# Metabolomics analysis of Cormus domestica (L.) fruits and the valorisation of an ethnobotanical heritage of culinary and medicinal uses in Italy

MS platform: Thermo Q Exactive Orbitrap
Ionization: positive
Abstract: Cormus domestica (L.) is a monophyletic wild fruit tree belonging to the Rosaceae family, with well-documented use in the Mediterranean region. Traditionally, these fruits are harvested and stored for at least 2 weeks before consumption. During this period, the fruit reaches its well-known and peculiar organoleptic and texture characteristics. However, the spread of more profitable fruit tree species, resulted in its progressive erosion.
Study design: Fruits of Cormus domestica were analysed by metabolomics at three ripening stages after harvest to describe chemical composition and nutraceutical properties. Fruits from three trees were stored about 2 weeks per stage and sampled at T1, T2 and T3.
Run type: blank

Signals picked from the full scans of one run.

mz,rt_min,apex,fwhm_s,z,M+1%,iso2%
351.2145,9.56,2.6e5,4,-,-,-
281.2473,9.56,2.5e5,3,-,-,-
339.2502,9.56,7.7e5,3,-,-,-
299.2195,9.56,3.7e5,3,-,-,-
333.2032,9.56,2.8e5,6,-,-,-
266.2088,9.58,2.6e5,2,-,-,-
127.0744,9.58,3.0e5,7,-,-,-
343.2454,9.58,2.8e5,1,-,-,-
378.2483,9.59,8.9e5,3,-,-,-
337.1771,9.59,7.6e5,3,-,-,-
315.1953,9.59,7.5e5,3,-,-,-
399.1777,9.59,6.6e5,3,-,-,-
259.1537,9.59,3.6e5,3,-,-,-
332.3309,9.60,2.1e6,3,1,22,-
332.2581,9.60,8.6e5,2,-,-,-
318.2425,9.60,6.3e5,3,-,-,-
420.2952,9.60,4.4e5,2,-,-,-
311.1397,9.60,4.0e5,2,-,-,-
283.2255,9.60,2.5e5,6,-,-,-
197.1143,9.60,2.5e5,15,-,-,-
267.1928,9.61,5.4e5,3,-,-,-
377.2295,9.61,4.8e5,6,-,-,-
346.2737,9.61,2.6e5,2,-,-,-
115.0386,9.61,2.5e5,3,-,-,-
222.1826,9.61,2.1e6,3,1,12,-
291.1930,9.61,1.6e6,3,1,17,-
271.1903,9.61,4.3e5,3,-,-,-
223.2053,9.61,2.9e5,2,-,-,-
395.2401,9.61,2.8e5,16,-,-,-
288.2169,9.61,2.6e5,2,-,-,-
239.2002,9.62,2.6e5,5,-,-,-
255.1949,9.62,2.5e5,2,-,-,-
285.2423,9.62,1.7e6,3,1,20,-
271.2266,9.63,9.2e5,3,-,-,-
315.1908,9.63,2.8e5,2,-,-,-
381.2246,9.64,2.7e5,3,-,-,-
333.2033,9.66,2.7e5,4,-,-,-
287.1980,9.67,1.7e6,3,1,19,-
265.2160,9.67,5.5e5,3,-,-,-
212.1431,9.67,5.0e5,3,-,-,-
314.1856,9.67,4.7e5,3,-,-,-
297.2039,9.67,3.0e5,11,-,-,-
275.1980,9.67,8.7e5,3,-,-,-
191.1792,9.67,3.1e5,2,-,-,-
292.2040,9.67,2.5e5,2,-,-,-
421.2323,9.68,5.3e5,2,-,-,-
399.2505,9.68,3.0e5,1,-,-,-
127.0748,9.69,2.5e5,6,-,-,-
281.1875,9.70,1.1e6,2,-,-,-
98.9840,9.70,4.0e5,3,-,-,-
88.9524,9.70,2.7e5,57,-,-,-
303.1694,9.71,2.0e6,2,1,17,-
235.1665,9.71,1.0e6,2,-,-,-
213.1847,9.71,3.3e5,5,-,-,-
340.2615,9.71,3.2e5,2,-,-,-
138.9892,9.71,2.9e5,57,-,-,-
325.2355,9.71,2.7e5,15,-,-,-
149.0181,9.71,4.2e5,2,-,-,-
327.2515,9.71,2.6e5,11,-,-,-
225.1820,9.72,5.5e5,2,-,-,-
320.2559,9.72,2.6e5,3,-,-,-
141.9584,9.72,2.0e6,7,-,-,-
265.1772,9.72,1.2e6,3,-,-,-
339.2504,9.72,5.7e5,3,-,-,-
219.0263,9.72,2.9e5,35,-,-,-
313.2735,9.72,2.6e5,2,-,-,-
167.0310,9.72,2.5e5,13,-,-,-
425.2870,9.73,6.1e5,3,-,-,-
149.0179,9.73,4.4e5,4,-,-,-
214.2163,9.74,5.4e5,2,-,-,-
149.0058,9.74,5.3e5,68,-,-,-
279.2299,9.74,5.2e5,16,-,-,-
236.1983,9.74,3.0e5,1,-,-,-
152.0083,9.74,2.7e5,39,-,-,-
326.3779,9.75,1.2e6,3,1,25,-
250.2139,9.75,3.2e5,2,-,-,-
311.1617,9.75,2.3e6,2,1,19,-
331.1669,9.75,4.2e5,2,-,-,-
573.3399,9.75,2.8e5,2,-,-,-
139.1116,9.76,1.4e6,3,-,-,-
302.2325,9.76,1.4e6,2,-,-,-
310.2375,9.76,1.4e6,2,-,-,-
318.2637,9.76,1.3e6,2,-,-,-
255.2317,9.76,8.0e5,10,-,-,-
357.1582,9.76,7.7e5,2,-,-,-
334.2587,9.76,6.2e5,1,-,-,-
107.0490,9.76,5.3e5,2,-,-,-
411.0935,9.76,4.6e5,4,-,-,-
228.2320,9.76,1.1e6,3,-,-,-
121.1011,9.76,7.5e5,2,-,-,-
363.1752,9.76,5.0e5,2,-,-,-
227.0859,9.76,3.7e5,3,-,-,-
313.1751,9.76,2.9e5,2,-,-,-
267.1716,9.76,2.6e5,4,-,-,-
259.0938,9.76,2.5e5,13,-,-,-
150.0084,9.76,2.4e5,7,-,-,-
342.2225,9.77,1.4e6,3,1,20,-
315.1565,9.77,1.1e6,3,1,21,-
338.2321,9.77,8.0e5,4,-,-,-
255.1928,9.77,7.5e5,3,-,-,-
268.0824,9.77,6.5e5,3,-,-,-
455.3341,9.77,5.3e5,2,-,-,-
450.3786,9.77,4.5e5,3,-,-,-
356.2381,9.77,3.8e5,3,-,-,-
323.2195,9.77,2.9e5,19,-,-,-
171.0233,9.77,2.5e5,2,-,-,-
264.2532,9.77,7.6e5,2,-,-,-
206.1663,9.77,6.4e5,3,-,-,-
327.2141,9.77,4.2e5,2,-,-,-
114.9612,9.77,3.8e5,3,-,-,-
309.2415,9.77,3.0e5,12,-,-,-
328.2067,9.77,2.7e5,2,-,-,-
100.0756,9.77,2.6e5,25,-,-,-
228.1483,9.77,2.5e5,2,-,-,-
247.2266,9.78,1.6e6,2,1,15,-
349.2347,9.78,1.5e6,6,1,25,-
107.0702,9.78,1.1e6,3,-,-,-
243.1353,9.78,4.9e5,3,-,-,-
89.0596,9.78,3.4e5,8,-,-,-
245.0505,9.78,3.1e5,94,-,-,-
157.1222,9.78,3.1e5,15,-,-,-
236.1129,9.78,2.9e5,6,-,-,-
221.1537,9.78,2.7e5,2,-,-,-
191.1429,9.78,2.7e5,3,-,-,-
169.0860,9.78,2.6e5,4,-,-,-
224.0560,9.79,8.6e5,3,-,-,-
165.0911,9.79,4.4e5,3,-,-,-
128.9888,9.79,2.9e5,89,-,-,-
292.2846,9.79,2.7e5,2,-,-,-
137.0959,9.79,2.7e5,32,-,-,-
288.9895,9.79,2.6e5,157,-,-,-
177.0912,9.79,2.5e5,5,-,-,-
371.2401,9.79,1.1e6,3,-,-,-
317.2085,9.80,7.8e5,6,-,-,-
127.0743,9.80,2.7e5,4,-,-,-
141.9584,9.80,2.0e6,4,-,-,-
294.2120,9.80,2.8e5,2,-,-,-
156.0419,9.80,2.5e5,15,-,-,-
332.2792,9.81,1.2e6,2,-,-,-
371.1735,9.81,5.6e5,2,-,-,-
325.1773,9.81,1.6e6,2,1,17,-
316.2481,9.81,1.2e6,2,-,-,-
377.1907,9.81,7.3e5,2,-,-,-
317.1147,9.81,6.3e5,10,-,-,-
415.2659,9.81,4.7e5,3,-,-,-
169.0465,9.81,2.4e5,18,-,-,-
391.1066,9.82,6.7e5,2,-,-,-
425.2870,9.82,4.0e5,4,-,-,-
369.1252,9.82,3.0e5,2,-,-,-
322.2713,9.82,2.9e5,2,-,-,-
225.1819,9.82,4.7e5,2,-,-,-
308.2793,9.82,3.8e5,2,-,-,-
291.2527,9.82,3.7e5,2,-,-,-
423.2500,9.82,2.9e5,2,-,-,-
339.1927,9.82,2.7e5,2,-,-,-
161.0806,9.83,7.6e5,3,-,-,-
330.3363,9.83,3.2e5,2,-,-,-
151.0963,9.83,2.9e5,4,-,-,-
393.2607,9.83,1.1e6,4,1,20,-
311.1617,9.83,7.2e5,3,-,-,-
116.9904,9.83,3.6e5,6,-,-,-
298.3467,9.84,1.6e6,3,1,27,-
143.0701,9.84,8.1e5,3,-,-,-
293.1744,9.84,6.7e5,3,-,-,-
175.0962,9.84,5.4e5,3,-,-,-
341.2661,9.84,2.8e5,4,-,-,-
305.2086,9.84,5.2e5,15,-,-,-
352.3054,9.84,4.6e5,3,-,-,-
335.2789,9.84,3.7e5,2,-,-,-
321.2035,9.84,2.6e5,24,-,-,-
149.0069,9.85,5.1e5,25,-,-,-
161.0594,9.85,2.4e5,4,-,-,-
427.3027,9.86,7.2e5,5,-,-,-
421.2556,9.86,2.5e5,3,-,-,-
149.0230,9.87,2.3e6,3,-,-,-
141.9584,9.87,1.9e6,34,-,-,-
113.0959,9.87,1.0e6,15,-,-,-
297.2037,9.87,7.6e5,2,-,-,-
396.3317,9.87,5.7e5,2,-,-,-
347.2190,9.87,5.3e5,8,-,-,-
270.3153,9.87,3.6e5,3,-,-,-
269.2085,9.87,2.3e6,3,1,15,-
266.2477,9.87,4.7e5,2,-,-,-
149.0181,9.87,4.5e5,3,-,-,-
395.2765,9.88,1.1e6,4,1,28,-
440.3578,9.88,4.7e5,3,-,-,-
379.1134,9.88,4.4e5,4,-,-,-
247.2266,9.88,4.1e5,2,-,-,-
369.1614,9.88,3.1e5,3,-,-,-
226.1587,9.88,1.2e6,3,1,23,-
445.3132,9.88,1.1e6,2,1,24,-
489.3394,9.89,6.4e5,2,-,-,-
484.3840,9.89,3.8e5,2,-,-,-
294.2120,9.89,2.7e5,2,-,-,-
323.1979,9.89,1.3e6,2,1,29,-
441.1881,9.89,1.1e6,3,1,20,-
301.2158,9.89,6.8e5,3,-,-,-
329.1591,9.89,4.1e5,2,-,-,-
462.3057,9.89,3.9e5,2,-,-,-
533.3655,9.90,3.4e5,2,-,-,-
